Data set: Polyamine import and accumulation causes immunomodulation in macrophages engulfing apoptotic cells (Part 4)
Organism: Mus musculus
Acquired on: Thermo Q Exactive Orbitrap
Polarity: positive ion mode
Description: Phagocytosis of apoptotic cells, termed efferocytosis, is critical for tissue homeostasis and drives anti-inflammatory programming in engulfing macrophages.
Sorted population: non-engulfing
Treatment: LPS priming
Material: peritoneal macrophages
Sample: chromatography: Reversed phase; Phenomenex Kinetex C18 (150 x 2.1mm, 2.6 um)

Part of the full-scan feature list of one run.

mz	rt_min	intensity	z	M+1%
89.507	3.78	3.6e6	-	-
165.113	3.78	3.5e6	1	8
109.076	3.78	2.7e6	-	-
150.102	3.78	2.1e6	-	-
125.107	3.78	2.0e6	-	-
211.946	3.78	2.0e6	-	-
137.107	3.78	1.8e6	-	-
115.087	3.78	1.6e6	-	-
122.097	3.78	1.5e6	-	-
131.533	3.79	5.2e8	1	1
132.531	3.79	2.0e8	-	-
184.985	3.79	1.5e8	1	5
226.011	3.79	6.2e7	1	6
132.035	3.79	5.2e7	-	-
144.982	3.79	2.6e7	1	5
133.033	3.79	1.7e7	-	-
332.915	3.79	1.6e7	-	-
334.910	3.79	1.3e7	-	-
182.022	3.79	1.1e7	1	8
140.995	3.79	1.1e7	-	-
132.032	3.79	7.7e6	-	-
188.978	3.79	6.6e6	-	-
134.530	3.79	6.4e6	-	-
108.023	3.79	6.3e6	-	-
143.959	3.79	5.1e6	-	-
142.991	3.79	3.7e6	-	-
336.907	3.79	3.6e6	-	-
134.032	3.79	2.7e6	-	-
81.520	3.79	2.2e6	-	-
152.047	3.79	2.1e6	-	-
70.992	3.79	1.9e6	-	-
315.928	3.79	1.8e6	-	-
86.097	3.79	1.8e6	-	-
145.954	3.79	1.7e6	-	-
190.978	3.79	1.6e6	-	-
187.980	3.79	1.5e6	-	-
293.884	3.79	1.4e6	-	-
111.020	3.79	9.0e8	1	0
112.018	3.79	3.5e8	1	0
139.988	3.79	1.2e8	1	4
111.522	3.79	7.3e7	-	-
181.014	3.79	6.2e7	1	5
156.990	3.79	3.6e7	1	4
112.520	3.79	2.3e7	-	-
91.505	3.79	2.2e7	-	-
207.017	3.79	1.6e7	1	8
99.513	3.79	8.8e6	-	-
198.017	3.79	6.6e6	1	5
112.518	3.79	6.5e6	-	-
185.983	3.79	6.1e6	-	-
215.983	3.79	5.9e6	-	-
181.988	3.79	5.5e6	-	-
120.026	3.79	5.1e6	-	-
113.519	3.79	4.7e6	-	-
143.981	3.79	4.4e6	-	-
69.994	3.79	4.0e6	-	-
91.009	3.79	3.8e6	-	-
98.961	3.79	3.8e6	-	-
100.510	3.79	3.2e6	-	-
230.004	3.79	3.0e6	-	-
217.979	3.79	3.0e6	-	-
91.006	3.79	2.9e6	-	-
174.956	3.79	2.9e6	-	-
314.942	3.79	2.9e6	-	-
115.964	3.79	2.6e6	-	-
176.492	3.79	2.3e6	-	-
98.014	3.79	2.3e6	-	-
118.028	3.79	2.1e6	-	-
160.983	3.79	1.8e6	-	-
100.957	3.79	1.7e6	-	-
140.985	3.79	1.7e6	-	-
92.007	3.79	1.7e6	-	-
121.023	3.79	1.6e6	-	-
90.504	3.79	1.4e6	-	-
142.983	3.79	1.4e6	-	-
102.034	3.80	2.6e8	1	0
111.519	3.80	5.1e7	-	-
109.522	3.80	3.5e7	-	-
94.046	3.80	1.5e7	-	-
195.993	3.80	1.4e7	-	-
116.524	3.80	7.5e6	-	-
330.915	3.80	4.7e6	-	-
140.951	3.80	4.3e6	-	-
137.037	3.80	3.6e6	-	-
237.019	3.80	3.2e6	-	-
100.012	3.80	2.8e6	-	-
151.035	3.80	2.1e6	-	-
94.546	3.80	2.0e6	-	-
95.044	3.80	1.7e6	-	-
168.998	3.80	1.4e6	-	-
122.547	3.80	1.1e8	1	0
167.012	3.80	4.9e7	1	4
139.018	3.80	2.1e7	1	4
102.536	3.80	2.0e7	-	-
167.998	3.80	1.3e7	1	3
123.049	3.80	1.1e7	-	-
208.039	3.80	1.1e7	1	10
90.526	3.80	9.4e6	-	-
165.983	3.80	7.7e6	-	-
125.530	3.80	4.9e6	-	-
125.986	3.80	4.9e6	-	-
97.992	3.80	3.9e6	-	-
149.988	3.80	3.9e6	-	-
102.533	3.80	2.9e6	-	-
161.494	3.80	2.0e6	-	-
126.972	3.80	1.9e6	-	-
99.532	3.80	1.9e6	-	-
123.046	3.80	1.7e6	-	-
193.006	3.80	1.6e6	-	-
163.990	3.81	2.4e6	-	-
178.990	3.81	2.4e6	-	-
271.916	3.81	1.5e6	-	-
110.020	3.81	1.1e9	-	-
182.985	3.81	1.8e8	1	4
110.522	3.81	1.1e8	-	-
89.507	3.81	9.9e7	-	-
98.512	3.81	7.1e7	-	-
109.023	3.81	7.0e7	1	1
130.533	3.81	3.1e7	-	-
224.011	3.81	2.4e7	1	6
138.995	3.81	1.9e7	1	4
130.522	3.81	1.4e7	-	-
205.017	3.81	1.4e7	1	7
328.914	3.81	1.1e7	1	11
141.958	3.81	1.0e7	-	-
223.988	3.81	1.0e7	-	-
180.989	3.81	1.0e7	1	4
68.994	3.81	7.7e6	-	-
169.977	3.81	5.4e6	-	-
174.999	3.81	5.2e6	-	-
88.510	3.81	4.7e6	-	-
180.021	3.81	4.5e6	-	-
90.009	3.81	4.4e6	-	-
312.942	3.81	4.3e6	-	-
97.515	3.81	4.2e6	1	11
117.028	3.81	3.8e6	-	-
99.014	3.81	3.6e6	-	-
175.491	3.81	3.5e6	2	14
200.995	3.81	3.1e6	-	-
180.044	3.81	3.1e6	-	-
131.035	3.81	2.4e6	-	-
194.021	3.81	2.0e6	-	-
287.888	3.81	1.9e6	-	-
97.969	3.81	1.9e6	-	-
318.886	3.81	1.9e6	-	-
181.977	3.81	1.9e6	-	-
119.014	3.81	1.8e6	-	-
99.013	3.81	1.7e6	-	-
129.536	3.81	1.6e6	-	-
83.061	3.82	2.3e8	-	-
196.016	3.82	3.1e7	1	5
213.982	3.82	1.3e7	-	-
109.524	3.82	5.2e6	-	-
90.008	3.82	2.1e6	-	-
77.999	3.82	2.0e6	-	-
84.058	3.82	1.7e6	-	-
137.987	3.82	1.6e6	-	-
157.006	3.82	1.5e6	-	-
84.064	3.83	1.2e7	-	-
119.026	3.83	1.7e6	-	-
283.909	3.84	1.5e6	-	-
280.915	3.84	1.4e6	-	-
83.061	3.85	2.2e8	-	-
282.910	3.85	1.3e7	-	-
346.008	3.85	6.4e6	1	13
266.937	3.85	1.6e6	-	-
76.040	3.91	5.3e6	-	-
68.994	3.91	2.0e6	-	-
76.040	3.93	5.6e6	-	-
110.017	3.93	2.4e6	-	-
110.017	3.93	2.5e6	-	-
90.009	3.94	2.1e6	-	-
68.994	3.94	2.8e6	-	-
89.507	3.96	3.9e7	-	-
81.521	3.96	2.6e6	-	-
98.512	3.96	4.5e7	-	-
110.521	3.96	4.5e7	-	-
172.956	3.96	1.4e7	-	-
138.995	3.96	9.1e6	-	-
174.953	3.96	3.6e6	1	3
110.023	3.96	3.3e6	-	-
68.994	3.96	3.2e6	-	-
115.017	3.96	2.5e6	-	-
90.009	3.96	2.2e6	-	-
109.524	3.96	2.1e6	-	-
224.011	3.97	1.2e7	1	7
215.979	3.97	3.9e6	1	6
83.061	3.98	1.6e8	-	-
318.886	3.98	2.4e6	1	12
98.512	3.99	4.3e7	1	0
183.989	3.99	5.2e6	-	-
200.995	3.99	3.4e6	1	6
90.507	3.99	1.8e6	-	-
154.990	4.00	1.6e8	1	4
182.985	4.00	1.3e8	-	-
102.034	4.00	2.6e7	-	-
152.995	4.00	1.0e7	-	-
328.914	4.00	8.3e6	-	-
180.989	4.00	7.6e6	-	-
153.993	4.00	3.1e6	1	16
